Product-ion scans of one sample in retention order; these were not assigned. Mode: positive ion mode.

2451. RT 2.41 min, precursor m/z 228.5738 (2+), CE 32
peak	MZ	rel_int
1	72.0805	5
2	84.0445	17
3	86.0964	6
4	102.0554	9
5	142.0859	13
6	148.5497	6
7	157.5550	14
8	169.5549	17
9	171.0606	8
10	178.5607	11
11	180.0661	6
12	182.1176	14
13	183.5530	7
14	183.9122	56
15	184.9128	6
16	192.0649	5
17	197.0577	4
18	197.5503	15
19	201.9223	20
20	206.0630	100
21	206.5640	16
22	210.9921	5
23	213.9235	8
24	220.0594	9
25	228.5742	14
26	230.9984	8
27	247.0125	6
28	300.0883	4

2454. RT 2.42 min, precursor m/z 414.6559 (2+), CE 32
peak	MZ	rel_int
1	84.0445	25
2	84.0808	23
3	102.0550	19
4	129.1025	14
5	226.1027	41
6	226.5963	18
7	235.1088	11
8	247.1098	9
9	260.6142	16
10	261.1083	11
11	274.6111	12
12	283.6157	40
13	284.1096	29
14	292.6217	33
15	327.1335	11
16	330.1255	11
17	330.6217	10
18	339.1328	36
19	339.6273	16
20	348.1370	52
21	348.6359	19
22	350.1353	39
23	350.6356	9
24	357.1415	16
25	396.6443	20
26	405.6509	100
27	406.1503	41
28	414.6560	100

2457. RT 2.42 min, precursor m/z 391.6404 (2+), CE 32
peak	MZ	rel_int
1	70.0292	17
2	70.0651	51
3	84.0444	38
4	84.0807	41
5	86.0967	23
6	87.0556	17
7	88.0394	52
8	110.0717	38
9	129.1023	77
10	130.1057	34
11	133.0611	73
12	149.0232	56
13	227.0682	19
14	240.1504	29
15	241.1390	20
16	244.0928	28
17	254.1256	47
18	276.5974	22
19	299.0656	26
20	343.1116	17
21	373.1924	39
22	374.1847	44
23	374.6293	20
24	382.6320	65
25	383.1346	31
26	383.6363	18
27	391.6400	100
28	540.2015	82

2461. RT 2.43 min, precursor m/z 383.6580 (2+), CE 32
peak	MZ	rel_int
1	56.0498	8
2	60.0446	3
3	70.0654	7
4	72.0809	45
5	74.0600	4
6	84.0445	25
7	84.0808	9
8	86.0969	5
9	88.0394	3
10	102.0553	6
11	110.0715	39
12	112.0874	4
13	129.1023	11
14	148.0602	3
15	166.0619	4
16	181.0612	5
17	195.0851	4
18	227.0666	4
19	284.0863	7
20	335.1315	13
21	335.6327	3
22	337.1503	3
23	355.1606	15
24	375.1424	5
25	383.6582	100
26	386.2162	5
27	515.2173	3
28	744.3264	5

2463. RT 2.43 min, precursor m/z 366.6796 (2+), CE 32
peak	MZ	rel_int
1	70.0289	7
2	70.0652	21
3	72.0808	32
4	84.0444	30
5	84.0808	11
6	87.0551	10
7	96.0447	12
8	101.0712	15
9	102.0550	42
10	116.0708	11
11	124.0395	23
12	129.1023	27
13	130.0863	11
14	141.0659	79
15	147.1131	16
16	159.0766	100
17	187.0711	48
18	239.1499	6
19	240.1341	7
20	257.1610	14
21	258.1444	29
22	272.1268	7
23	275.1703	11
24	355.1588	7
25	431.2605	9
26	502.2390	6
27	546.2884	54
28	547.2882	11

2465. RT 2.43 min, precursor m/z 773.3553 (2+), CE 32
peak	MZ	rel_int
1	110.0714	41
2	129.1023	4
3	167.0926	3
4	187.1441	8
5	195.0877	5
6	225.0979	4
7	266.1621	2
8	276.1555	5
9	290.1618	2
10	314.1371	2
11	334.1880	2
12	352.1988	7
13	413.2132	2
14	470.2371	3
15	592.7635	2
16	607.2932	3
17	657.2829	3
18	666.2903	12
19	666.7915	5
20	682.3082	2
21	699.8318	6
22	700.3251	3
23	725.2842	2
24	764.3534	6
25	764.8443	4
26	773.3581	100
27	1194.5194	5

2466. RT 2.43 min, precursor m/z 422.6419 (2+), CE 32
peak	MZ	rel_int
1	70.0288	36
2	72.0811	18
3	84.0445	52
4	84.0808	57
5	102.0549	31
6	124.0394	14
7	129.1026	29
8	155.0820	22
9	291.6035	14
10	300.6071	22
11	311.0775	14
12	329.6013	14
13	334.6139	14
14	335.1191	27
15	338.1147	17
16	347.1201	47
17	347.6210	16
18	356.1212	17
19	358.1198	22
20	362.1245	19
21	370.6397	19
22	391.6320	15
23	395.6260	13
24	404.6303	69
25	405.1296	32
26	413.6364	100
27	414.1365	36
28	422.6418	50

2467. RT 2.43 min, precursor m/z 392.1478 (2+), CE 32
peak	MZ	rel_int
1	70.0289	13
2	70.0653	52
3	76.0393	12
4	84.0445	21
5	88.0392	76
6	129.1026	13
7	133.0607	98
8	149.0228	21
9	185.0538	17
10	226.0815	14
11	227.0678	20
12	244.0916	30
13	254.1247	31
14	276.5957	13
15	299.0656	21
16	317.0790	12
17	334.6154	12
18	336.5998	13
19	345.1109	13
20	353.6173	14
21	369.1406	13
22	374.6282	23
23	382.6339	43
24	383.1392	23
25	383.6327	24
26	483.1841	12
27	540.2025	100
28	541.2036	19

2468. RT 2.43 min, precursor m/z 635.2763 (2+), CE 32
peak	MZ	rel_int
1	110.0715	22
2	114.0550	4
3	185.0921	19
4	213.0868	9
5	253.0932	5
6	392.7047	7
7	404.2298	5
8	532.3223	6
9	542.7620	7
10	549.2375	7
11	604.2779	8
12	604.7699	8
13	613.2820	100
14	613.7795	52
15	635.2765	9
16	647.3544	5
17	784.4042	5

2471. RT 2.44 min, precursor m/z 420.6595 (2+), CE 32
peak	MZ	rel_int
1	70.0651	30
2	72.0809	57
3	73.0845	12
4	84.0446	32
5	84.0813	17
6	88.0395	14
7	101.0715	17
8	110.0714	73
9	112.1117	20
10	114.0548	25
11	124.0393	12
12	129.1392	20
13	130.0500	43
14	131.0534	15
15	147.0766	100
16	148.0801	38
17	149.0821	35
18	156.0777	16
19	167.0826	18
20	169.0589	21
21	185.0916	73
22	213.0869	26
23	253.0941	19
24	292.1668	31
25	375.1360	12
26	403.1351	17
27	420.6570	13
28	628.2280	15

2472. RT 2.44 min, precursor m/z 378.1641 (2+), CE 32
peak	MZ	rel_int
1	70.0290	7
2	72.0809	58
3	84.0445	41
4	84.0809	23
5	88.0394	10
6	110.0716	12
7	129.1024	100
8	134.0448	9
9	139.0508	7
10	139.0867	5
11	157.0972	4
12	181.0607	14
13	222.1245	10
14	226.1193	11
15	227.0663	11
16	240.1344	38
17	258.1429	4
18	284.0874	7
19	319.1398	5
20	337.1502	29
21	338.1550	5
22	355.1613	35
23	356.1587	5
24	373.1717	51
25	374.1755	6
26	378.1677	6
27	454.2268	7
28	529.2635	6

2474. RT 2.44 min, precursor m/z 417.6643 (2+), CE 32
peak	MZ	rel_int
1	72.0808	39
2	84.0445	6
3	130.0500	33
4	147.0765	100
5	173.0559	7
6	226.1185	5
7	227.1037	4
8	244.1289	8
9	246.1448	12
10	272.1247	10

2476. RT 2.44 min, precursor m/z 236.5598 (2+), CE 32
peak	MZ	rel_int
1	59.2660	8
2	72.0809	12
3	73.0468	12
4	84.0445	49
5	84.0809	7
6	102.0549	86
7	107.0514	17
8	110.0711	8
9	129.1025	9
10	130.0502	17
11	132.9864	8
12	174.9535	9
13	190.1329	15
14	190.5527	8
15	192.9641	13
16	204.9653	13
17	206.9802	18
18	207.0695	22
19	213.5567	7
20	214.0497	27
21	218.9789	8
22	222.9779	28
23	223.0630	100
24	223.1094	10
25	225.0792	8
26	243.0439	20
27	298.0477	54
28	326.0441	16

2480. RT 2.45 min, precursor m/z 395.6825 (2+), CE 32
peak	MZ	rel_int
1	70.0288	6
2	72.0809	62
3	84.0445	57
4	84.0810	25
5	88.0394	6
6	101.0715	16
7	102.0551	19
8	129.1024	100
9	134.0444	21
10	181.0593	13
11	222.1248	8
12	226.1168	7
13	227.0639	14
14	239.1497	22
15	240.1338	38
16	262.1397	43
17	284.0863	14
18	337.1518	24
19	355.1608	68
20	356.1635	7
21	372.1913	18
22	373.1701	50
23	374.1713	8
24	378.1661	6
25	383.1556	13
26	390.1961	22
27	489.2662	7
28	546.2830	7

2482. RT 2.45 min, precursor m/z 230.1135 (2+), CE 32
peak	MZ	rel_int
1	70.0656	17
2	82.0656	25
3	84.0444	39
4	85.0287	10
5	86.0965	16
6	110.0599	100
7	116.0709	41
8	127.0340	9
9	128.0710	28
10	128.1069	9
11	140.1073	11
12	156.5871	75
13	157.0876	12
14	158.0938	10
15	165.5933	21
16	171.0759	41
17	175.1188	49
18	185.0231	11
19	185.9118	11
20	195.0773	47
21	196.0604	94
22	212.1031	26
23	213.0869	41
24	215.9152	15
25	221.1087	13
26	286.1521	31
27	304.1650	22
28	410.4806	9

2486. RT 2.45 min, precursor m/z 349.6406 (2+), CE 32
peak	MZ	rel_int
1	72.0808	27
2	74.0604	22
3	84.0447	27
4	84.0811	9
5	88.0395	22
6	110.0715	100
7	114.0551	10
8	120.0657	23
9	129.1013	12
10	136.0394	26
11	140.0344	26
12	158.0442	12
13	159.0756	16
14	203.0655	18
15	209.0555	9
16	221.1032	29
17	239.1134	19
18	248.1175	11
19	249.0977	28
20	257.1339	11
21	283.6167	9
22	288.6060	11
23	292.6212	10
24	310.1290	10
25	319.1353	10
26	332.1266	10
27	341.1295	16
28	368.1535	23

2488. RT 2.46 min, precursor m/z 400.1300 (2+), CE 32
peak	MZ	rel_int
1	70.0650	16
2	72.0808	17
3	84.0445	13
4	84.0809	8
5	86.0958	5
6	87.0544	5
7	88.0392	9
8	110.0713	26
9	129.1015	8
10	147.0754	8
11	226.1174	6
12	254.1236	6
13	270.0164	5
14	305.0998	8
15	314.1043	7
16	319.0980	5
17	328.1002	6
18	333.6104	10
19	334.1000	8
20	342.0939	7
21	342.6155	29
22	343.1140	5
23	355.1637	14
24	362.6115	6
25	371.6184	10
26	391.1259	15
27	391.6204	9
28	400.1276	100

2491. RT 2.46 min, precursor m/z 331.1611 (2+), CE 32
peak	MZ	rel_int
1	70.0289	46
2	72.0809	62
3	74.0237	6
4	84.0442	8
5	84.0808	24
6	88.0391	8
7	101.0704	12
8	127.0499	9
9	129.1024	100
10	130.1054	6
11	134.0452	13
12	145.0608	22
13	157.0974	9
14	173.0559	21
15	222.1252	6
16	226.1188	45
17	239.1501	26
18	240.1347	30
19	245.1358	6
20	262.1398	22
21	272.1250	5
22	331.1571	8
23	372.1863	21
24	373.1722	36
25	374.1722	6
26	390.1959	20
27	489.2618	6
28	546.2916	11

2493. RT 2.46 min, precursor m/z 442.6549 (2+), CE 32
peak	MZ	rel_int
1	70.0656	14
2	84.0448	22
3	88.0395	39
4	101.0715	7
5	102.0551	11
6	110.0715	100
7	114.0556	13
8	124.0394	13
9	130.0508	12
10	140.0353	9
11	147.0774	14
12	158.0455	13
13	167.0816	11
14	169.0624	10
15	185.0936	37
16	211.0712	36
17	213.0872	14
18	229.0825	46
19	235.0835	9
20	236.0668	8
21	253.0922	35
22	257.0756	9
23	350.1156	12
24	368.1226	11
25	399.1644	11
26	482.1650	8
27	514.1905	15
28	628.2403	22

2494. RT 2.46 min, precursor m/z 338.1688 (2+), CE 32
peak	MZ	rel_int
1	70.0286	8
2	70.0654	8
3	72.0809	78
4	84.0445	92
5	84.0807	36
6	101.0712	25
7	102.0552	25
8	129.1024	81
9	130.0868	34
10	139.0509	8
11	147.1129	56
12	181.0617	25
13	199.0701	9
14	226.1189	12
15	227.0666	19
16	239.1522	11
17	240.1327	18
18	257.1608	30
19	258.1450	100
20	259.1479	8
21	273.6497	12
22	275.1703	27
23	284.0859	8
24	320.6519	8
25	355.1620	57
26	374.2420	10
27	383.1566	14
28	431.2677	18

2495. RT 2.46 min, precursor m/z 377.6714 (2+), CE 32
peak	MZ	rel_int
1	70.0287	8
2	72.0808	56
3	84.0445	41
4	84.0808	30
5	88.0393	12
6	101.0707	7
7	102.0550	5
8	110.0716	19
9	129.1023	100
10	134.0446	6
11	139.0872	6
12	141.0665	6
13	159.0758	7
14	181.0612	14
15	209.0553	6
16	222.1247	10
17	226.1191	12
18	227.0646	12
19	240.1346	39
20	258.1448	6
21	284.0887	9
22	324.0797	5
23	337.1502	32
24	355.1600	38
25	373.1716	48
26	377.6703	25
27	454.2292	6
28	529.2637	5

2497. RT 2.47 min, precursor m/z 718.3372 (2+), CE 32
peak	MZ	rel_int
1	110.0714	44
2	138.0664	3
3	164.1183	11
4	209.1398	24
5	237.1344	12
6	253.0933	3
7	334.1516	3
8	352.1608	3
9	404.2262	3
10	532.3210	5
11	649.8088	2
12	652.2690	3
13	654.2917	5
14	654.7897	2
15	656.3113	2
16	709.3373	6
17	709.8265	5
18	718.3402	100
19	784.4069	7
20	1071.4410	2
21	1084.5170	3
22	1199.5458	7
23	1200.5156	3

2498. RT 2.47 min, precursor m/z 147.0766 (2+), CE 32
peak	MZ	rel_int
1	56.9424	20
2	72.9373	12
3	74.9532	30
4	79.5561	6
5	82.5632	7
6	84.0445	48
7	84.0808	98
8	88.9323	21
9	90.9476	63
10	91.0541	19
11	99.0917	7
12	100.9326	7
13	102.0551	11
14	103.0539	8
15	103.9391	12
16	106.9432	8
17	109.7987	6
18	115.0513	10
19	118.9424	52
20	119.0491	100
21	124.5710	6
22	126.7882	6
23	129.0178	13
24	130.0504	39
25	130.0861	64
26	132.9788	6
27	136.9535	29

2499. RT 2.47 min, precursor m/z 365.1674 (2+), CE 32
peak	MZ	rel_int
1	63.9650	6
2	70.0286	17
3	70.0652	100
4	84.0444	35
5	84.0807	18
6	85.0284	14
7	87.0551	41
8	88.0395	40
9	102.0546	11
10	110.0713	29
11	112.0862	9
12	116.0707	71
13	129.1032	10
14	144.1025	6
15	150.0192	8
16	167.0451	10
17	185.0537	13
18	185.0857	7
19	192.9563	6
20	195.0827	7
21	196.0574	7
22	255.1092	9
23	386.2137	11
24	501.2331	23
25	599.2244	7
26	616.2618	13

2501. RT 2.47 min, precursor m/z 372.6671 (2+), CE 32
peak	MZ	rel_int
1	70.0292	8
2	70.0653	100
3	84.0447	8
4	87.0553	39
5	88.0394	29
6	102.0552	16
7	110.0712	6
8	112.0873	11
9	116.0708	65
10	129.1026	7
11	157.0613	6
12	181.0618	6
13	185.0565	6
14	196.0609	11
15	199.0721	6
16	216.1000	18
17	226.0837	7
18	244.0936	7
19	255.1120	9
20	302.7961	6
21	326.1252	10
22	334.6335	7
23	355.6432	16
24	356.1455	8
25	386.2111	13
26	501.2394	26
27	630.2758	9
28	640.2723	7

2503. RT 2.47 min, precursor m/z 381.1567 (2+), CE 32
peak	MZ	rel_int
1	60.0447	14
2	70.0652	100
3	76.0397	9
4	84.0448	11
5	88.0392	16
6	110.0719	8
7	133.0609	38
8	139.0867	4
9	145.0608	7
10	157.0957	6
11	163.0721	22
12	172.0728	5
13	185.0932	8
14	202.0815	6
15	227.0681	12
16	242.1148	10
17	244.0925	27
18	259.1064	6
19	260.1245	15
20	277.6141	7
21	286.1284	11
22	312.6176	4
23	467.1455	4
24	484.1765	7
25	485.1633	4
26	502.1881	11

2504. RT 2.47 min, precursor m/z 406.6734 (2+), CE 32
peak	MZ	rel_int
1	60.0440	9
2	70.0287	18
3	72.0807	25
4	84.0445	71
5	84.0809	40
6	86.0962	34
7	87.0553	19
8	88.0397	9
9	101.0705	16
10	102.0546	36
11	106.0501	15
12	110.0714	28
13	129.1028	60
14	156.0280	8
15	239.1520	14
16	240.1382	9
17	262.1377	9
18	355.1598	24
19	379.1818	10
20	383.1607	15
21	383.4409	19
22	383.6896	15
23	397.6688	100
24	398.1675	32
25	406.6741	89
26	417.2229	12
27	435.2321	8
28	546.2807	9

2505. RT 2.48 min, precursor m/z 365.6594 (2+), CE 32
peak	MZ	rel_int
1	70.0287	20
2	70.0653	100
3	72.0807	25
4	84.0444	32
5	84.0805	20
6	85.0282	27
7	87.0551	55
8	88.0397	31
9	96.0446	12
10	101.0716	10
11	102.0551	22
12	110.0715	38
13	116.0709	71
14	124.0402	18
15	129.1025	21
16	138.0548	10
17	141.0663	42
18	159.0765	50
19	185.0562	17
20	185.0865	10
21	187.0724	29
22	255.1104	11
23	258.1449	20
24	272.1311	10
25	386.2129	12
26	501.2383	27
27	546.2883	33
28	616.2635	13

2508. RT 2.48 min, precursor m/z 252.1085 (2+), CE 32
peak	MZ	rel_int
1	70.0652	22
2	82.0655	25
3	84.0445	98
4	85.0289	19
5	108.0445	30
6	110.0600	11
7	112.0872	16
8	116.0713	22
9	126.0544	14
10	136.0398	21
11	154.0490	33
12	155.0426	24
13	175.1195	53
14	189.1013	11
15	197.0990	17
16	198.1081	12
17	199.0952	68
18	199.5955	12
19	206.0923	18
20	207.1108	21
21	211.0959	47
22	220.1018	19
23	225.0934	34
24	225.5930	11
25	234.0958	19
26	286.1509	100
27	287.1490	13
28	304.1595	20

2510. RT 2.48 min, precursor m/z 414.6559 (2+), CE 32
peak	MZ	rel_int
1	84.0444	26
2	84.0811	24
3	102.0548	20
4	129.1024	12
5	226.1021	39
6	226.5975	13
7	239.0945	10
8	247.1086	11
9	260.6137	18
10	261.1043	11
11	283.6146	31
12	284.1084	23
13	292.6216	30
14	327.1286	9
15	330.1246	10
16	339.1327	38
17	339.6274	14
18	341.6199	8
19	348.1366	45
20	348.6336	9
21	350.1363	35
22	350.6383	9
23	357.1414	13
24	396.6522	20
25	397.1414	11
26	405.6506	90
27	406.1484	36
28	414.6564	100

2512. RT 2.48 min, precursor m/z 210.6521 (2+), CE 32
peak	MZ	rel_int
1	58.0655	10
2	70.0655	8
3	72.0807	6
4	74.0602	8
5	84.0810	12
6	85.0758	22
7	98.5939	6
8	105.9350	6
9	110.0719	10
10	112.1122	88
11	121.0122	7
12	123.0451	11
13	129.1386	34
14	136.0763	11
15	149.9609	9
16	156.0776	10
17	162.0917	33
18	164.1085	10
19	165.0550	22
20	183.1482	6
21	196.9185	9
22	202.1395	19
23	208.0974	100
24	209.1006	10
25	213.2090	6
26	214.9330	8
27	229.0018	19
28	363.2386	7

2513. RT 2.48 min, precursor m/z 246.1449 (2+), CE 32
peak	MZ	rel_int
1	60.0446	19
2	69.0697	5
3	84.0810	26
4	86.0965	32
5	88.0390	5
6	106.0501	23
7	126.0529	6
8	129.1014	6
9	131.0580	10
10	133.0599	4
11	140.1072	13
12	153.1018	5
13	157.0614	9
14	164.1056	5
15	182.1176	35
16	183.9121	21
17	186.1137	12
18	198.1107	4
19	200.1283	100
20	201.9197	6
21	213.9214	10
22	218.1388	13
23	219.6197	8
24	227.9382	11
25	228.1233	49
26	299.2049	7
27	368.2316	4

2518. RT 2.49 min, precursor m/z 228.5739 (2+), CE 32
peak	MZ	rel_int
1	55.9348	8
2	70.0654	5
3	84.0446	5
4	84.0806	9
5	86.0965	49
6	88.0390	8
7	141.1026	15
8	142.0861	15
9	156.1021	20
10	157.0613	7
11	165.9033	6
12	182.1169	19
13	183.1136	9
14	183.9123	100
15	184.9117	8
16	185.9264	6
17	192.9815	5
18	196.9195	8
19	201.1234	71
20	201.9226	33
21	203.9384	6
22	206.0632	13
23	210.9886	8
24	213.9227	20
25	214.9276	6
26	219.9329	8
27	230.9998	9
28	247.0124	7

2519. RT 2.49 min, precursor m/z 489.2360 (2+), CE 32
peak	MZ	rel_int
1	70.0652	6
2	70.4514	5
3	72.0811	8
4	84.0809	18
5	110.0716	16
6	117.1024	6
7	129.1027	39
8	130.0501	7
9	138.1890	6
10	147.0775	10
11	173.0918	7
12	175.1208	11
13	192.1149	5
14	211.1061	6
15	228.1361	12
16	230.1805	5
17	262.1418	13
18	474.2291	18
19	474.7255	9
20	489.2408	100

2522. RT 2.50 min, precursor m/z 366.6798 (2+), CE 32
peak	MZ	rel_int
1	72.0809	30
2	84.0443	29
3	84.0809	14
4	96.0442	12
5	101.0714	14
6	102.0552	38
7	124.0390	22
8	129.1027	29
9	130.0856	10
10	138.0542	11
11	141.0658	87
12	142.0491	6
13	147.1140	14
14	159.0767	100
15	170.0449	6
16	187.0703	48
17	240.1381	7
18	244.1306	8
19	257.1583	11
20	258.1447	24
21	275.1719	16
22	349.1596	10
23	355.1602	11
24	420.8647	7
25	470.3182	7
26	546.2894	58
27	547.2862	14
28	669.0640	7

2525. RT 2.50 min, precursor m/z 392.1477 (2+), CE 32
peak	MZ	rel_int
1	70.0289	14
2	70.0652	44
3	84.0442	24
4	84.0809	21
5	87.0555	14
6	88.0391	61
7	110.0717	50
8	129.0648	16
9	133.0605	84
10	149.0223	73
11	185.0549	14
12	195.0780	14
13	227.0661	17
14	244.0933	27
15	254.1246	41
16	276.5948	21
17	281.0525	15
18	299.0680	23
19	317.0797	19
20	353.6273	14
21	374.1170	13
22	374.6294	16
23	382.6353	64
24	383.1304	38
25	383.6320	15
26	392.1449	38
27	540.2020	100
28	541.1980	14

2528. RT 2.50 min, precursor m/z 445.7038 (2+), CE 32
peak	MZ	rel_int
1	83.0604	9
2	84.0445	38
3	84.0808	24
4	101.0705	7
5	102.0549	10
6	110.0715	53
7	129.0689	6
8	129.1023	30
9	136.0757	57
10	148.0604	7
11	167.0890	12
12	178.0616	7
13	195.0851	21
14	212.1030	18
15	213.0873	8
16	240.0977	12
17	276.1553	18
18	317.1548	10
19	358.1552	7
20	363.1717	21
21	363.6720	6
22	428.1892	9
23	436.6989	66
24	437.1928	100
25	437.6924	31
26	445.7057	19
27	470.2343	11
28	633.2977	7

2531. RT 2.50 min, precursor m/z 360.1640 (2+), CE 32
peak	MZ	rel_int
1	54.0579	5
2	70.0289	8
3	70.0656	8
4	72.0808	12
5	84.0449	13
6	84.0812	16
7	85.9370	6
8	87.0548	12
9	88.0388	14
10	93.0457	6
11	110.0715	100
12	119.4881	5
13	129.1027	17
14	133.0628	6
15	140.0704	8
16	146.5714	5
17	164.1193	10
18	185.0915	6
19	190.0608	6
20	206.2153	6
21	209.1389	13
22	218.0532	6
23	253.0945	8
24	327.1474	7
25	334.1542	9
26	352.1639	10
27	355.4134	8

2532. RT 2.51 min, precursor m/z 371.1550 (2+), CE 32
peak	MZ	rel_int
1	84.0445	12
2	84.0807	35
3	102.0547	16
4	110.0717	6
5	129.1024	100
6	130.1065	4
7	171.0767	4
8	185.0921	4
9	198.1236	7
10	209.0911	6
11	216.1356	23
12	291.1688	6
13	340.6128	6
14	362.1334	5
15	362.6338	5
16	371.1570	79
17	378.1934	5
18	719.3336	17
19	720.3224	6

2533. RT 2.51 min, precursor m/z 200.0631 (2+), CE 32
peak	MZ	rel_int
1	69.0702	5
2	86.0965	14
3	98.0966	12
4	116.0548	7
5	129.0444	9
6	138.0507	4
7	151.5549	17
8	153.0555	6
9	154.1596	6
10	155.5580	11
11	156.0514	8
12	160.5606	6
13	164.5627	100
14	164.5941	4
15	165.0641	11
16	173.5682	46
17	183.9115	19
18	201.9225	10

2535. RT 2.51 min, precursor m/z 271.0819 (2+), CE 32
peak	MZ	rel_int
1	70.0653	35
2	84.0442	43
3	110.0587	16
4	112.0871	15
5	116.0709	15
6	128.0714	37
7	130.0980	13
8	140.0025	23
9	158.0126	17
10	171.5569	13
11	175.1196	74
12	185.1043	20
13	217.0807	14
14	218.5612	40
15	219.0707	30
16	219.5645	17
17	226.0875	16
18	227.5671	37
19	230.0337	16
20	231.0758	18
21	236.5714	18
22	240.0821	100
23	240.5791	35
24	249.0888	69
25	249.5887	14
26	252.0163	17
27	295.0594	16
28	330.1375	15

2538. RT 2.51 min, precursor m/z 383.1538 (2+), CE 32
peak	MZ	rel_int
1	72.0808	2
2	84.0444	4
3	84.0804	2
4	108.0785	1
5	110.0711	4
6	138.0161	2
7	155.0429	30
8	156.0289	2
9	166.0111	7
10	223.1061	3
11	235.1054	3
12	250.1174	2
13	251.0993	7
14	268.1266	28
15	269.1118	3
16	279.0952	3
17	294.1436	9
18	355.1694	2
19	366.1268	32
20	383.1538	100

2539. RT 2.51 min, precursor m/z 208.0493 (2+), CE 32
peak	MZ	rel_int
1	55.9349	25
2	69.0698	40
3	72.9372	34
4	84.0445	31
5	88.0397	39
6	89.9400	31
7	90.9479	47
8	102.9480	24
9	104.9640	28
10	119.0162	91
11	135.9457	41
12	149.5465	100
13	155.0363	25
14	158.9853	35
15	161.9615	84
16	162.0933	35
17	162.5367	33
18	163.5442	39
19	172.5488	28
20	176.0415	29
21	176.5346	28
22	178.0386	80
23	179.9722	28
24	185.0472	43
25	185.5391	29
26	190.5320	43
27	199.5370	35
28	271.0388	29

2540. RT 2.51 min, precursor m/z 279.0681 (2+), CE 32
peak	MZ	rel_int
1	53.5670	11
2	63.8927	12
3	70.0653	42
4	72.9373	13
5	84.0443	31
6	84.0805	24
7	95.5860	11
8	107.0506	11
9	112.0873	41
10	116.0692	10
11	130.0868	17
12	131.9934	21
13	149.0235	92
14	156.0127	11
15	157.9917	18
16	159.1556	14
17	174.0757	15
18	175.1193	39
19	185.9854	19
20	206.5511	26
21	227.9945	23
22	243.1372	13
23	246.0074	28
24	253.0850	15
25	264.8716	15
26	270.0583	14
27	330.1395	100
28	331.1479	11

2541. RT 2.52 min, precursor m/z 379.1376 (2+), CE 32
peak	MZ	rel_int
1	60.0446	15
2	72.0803	11
3	84.0445	21
4	84.0807	19
5	88.0387	10
6	102.0544	7
7	110.0714	62
8	111.0745	6
9	129.1025	18
10	209.1387	8
11	237.1353	7
12	298.6005	15
13	304.6028	9
14	311.6095	8
15	313.6056	12
16	320.6144	11
17	326.6119	10
18	333.1071	8
19	335.6227	28
20	336.1173	9
21	342.1169	7
22	348.1190	8
23	355.1239	8
24	357.1214	18
25	364.1316	17
26	370.1326	30
27	370.6303	6
28	379.1350	100

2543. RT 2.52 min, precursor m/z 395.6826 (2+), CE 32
peak	MZ	rel_int
1	70.0290	9
2	72.0809	66
3	84.0447	51
4	84.0809	33
5	88.0393	15
6	101.0707	18
7	102.0549	20
8	120.0812	6
9	129.1024	100
10	134.0452	22
11	139.0493	6
12	157.0987	6
13	159.0759	9
14	173.0564	6
15	181.0601	18
16	226.1183	8
17	227.0673	14
18	239.1509	20
19	240.1346	40
20	262.1394	45
21	284.0877	13
22	337.1505	28
23	355.1606	67
24	356.1650	8
25	372.1911	17
26	373.1711	52
27	383.1545	15
28	390.1985	22

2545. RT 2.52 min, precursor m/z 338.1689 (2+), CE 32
peak	MZ	rel_int
1	70.0288	15
2	72.0808	86
3	84.0444	100
4	84.0810	45
5	101.0711	25
6	102.0555	32
7	110.0712	16
8	129.1022	79
9	130.0862	37
10	139.0501	9
11	147.1128	65
12	181.0616	19
13	199.0692	10
14	226.1205	8
15	227.0648	17
16	239.1495	8
17	240.1333	14
18	257.1623	23
19	258.1441	84
20	259.1415	12
21	275.1722	34
22	284.0873	14
23	320.6501	8
24	355.1615	61
25	374.2354	9
26	383.1562	14
27	431.2597	24
28	546.2875	9

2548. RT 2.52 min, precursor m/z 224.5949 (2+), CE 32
peak	MZ	rel_int
1	84.0445	53
2	110.0715	38
3	130.0502	29
4	130.5553	15
5	136.0756	8
6	147.0428	4
7	151.5604	27
8	156.0771	100
9	157.0805	5
10	193.0794	10
11	202.0862	53
12	203.0889	5
13	207.0327	14
14	208.0330	21
15	209.0322	11
16	210.0131	5
17	216.0822	30
18	216.5865	5
19	227.0412	52
20	228.0219	7
21	229.0055	5
22	301.1288	8
23	302.1170	5
24	319.1396	13

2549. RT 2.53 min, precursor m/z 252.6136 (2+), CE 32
peak	MZ	rel_int
1	70.0653	14
2	82.0651	18
3	84.0445	78
4	108.0441	22
5	110.0718	88
6	136.0392	13
7	136.0758	100
8	154.0490	21
9	165.0555	19
10	175.1190	34
11	176.0823	31
12	182.0807	20
13	199.0952	49
14	207.1103	13
15	211.0947	37
16	215.5896	26
17	221.1032	91
18	225.0938	19
19	235.5873	97
20	236.0875	24
21	244.0982	19
22	249.0983	95
23	261.0994	19
24	286.1504	65
25	289.0929	19
26	319.1420	19
27	430.1734	52
28	431.1728	13

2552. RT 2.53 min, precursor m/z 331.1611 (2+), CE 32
peak	MZ	rel_int
1	70.0288	38
2	72.0809	86
3	74.0235	10
4	84.0441	14
5	84.0805	31
6	88.0393	13
7	101.0711	15
8	110.0713	10
9	127.0506	12
10	129.1023	100
11	130.1051	8
12	134.0451	14
13	145.0615	23
14	157.0992	7
15	173.0548	22
16	226.1190	44
17	239.1496	24
18	240.1315	27
19	244.1330	7
20	245.1333	6
21	262.1395	27
22	372.1883	18
23	373.1715	39
24	374.1729	6
25	390.1979	23
26	402.4939	7
27	489.2670	12
28	546.2933	11

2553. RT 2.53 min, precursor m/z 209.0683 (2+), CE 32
peak	MZ	rel_int
1	116.0545	5
2	129.0439	5
3	144.9586	15
4	151.5546	13
5	155.5585	9
6	156.0517	5
7	160.5633	4
8	162.9693	14
9	164.5628	100
10	164.5940	6
11	165.0647	11
12	173.5683	42
13	176.9839	7
14	183.9139	5
15	190.9525	9
16	191.5499	4
17	200.0645	23
18	200.5575	17
19	227.0210	21
20	229.0015	16
21	328.1223	4

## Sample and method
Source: Homo sapiens
MS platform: Thermo Q Exactive HF-X Orbitrap
Preparation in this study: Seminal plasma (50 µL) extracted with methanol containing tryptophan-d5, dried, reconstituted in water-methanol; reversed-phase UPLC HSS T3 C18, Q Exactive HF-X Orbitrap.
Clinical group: normal semen quality
Birth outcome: Live birth
Material: seminal plasma
Sample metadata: seminal quality: NSQ
Data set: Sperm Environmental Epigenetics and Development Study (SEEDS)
